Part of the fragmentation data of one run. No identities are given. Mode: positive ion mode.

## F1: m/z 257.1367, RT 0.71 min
major (25-100%): 257.135. minor (0-25%): 95.049 98.060 99.044 109.065 113.060 137.060 147.080 155.070 193.084 211.094 229.003 239.091 239.124.

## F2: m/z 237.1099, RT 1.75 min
major (25-100%): 237.109. minor (0-25%): 107.085 109.065 121.065 131.086 147.081 149.059 149.096 163.111 177.090 191.106 202.084 219.102 219.138.

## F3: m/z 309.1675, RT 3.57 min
major (25-100%): 309.167. minor (0-25%): 93.070 99.044 107.085 109.065 121.101 123.080 135.080 163.111 167.070 195.101 205.122 291.159 291.195.

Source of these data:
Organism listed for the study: Homo sapiens
Acquired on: Q Exactive
Study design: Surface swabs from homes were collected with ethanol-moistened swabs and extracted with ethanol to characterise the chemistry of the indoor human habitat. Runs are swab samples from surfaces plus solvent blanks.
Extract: ethanol
Setting: house
Material: surface swab
Study: Homechem LCMS data
Keywords: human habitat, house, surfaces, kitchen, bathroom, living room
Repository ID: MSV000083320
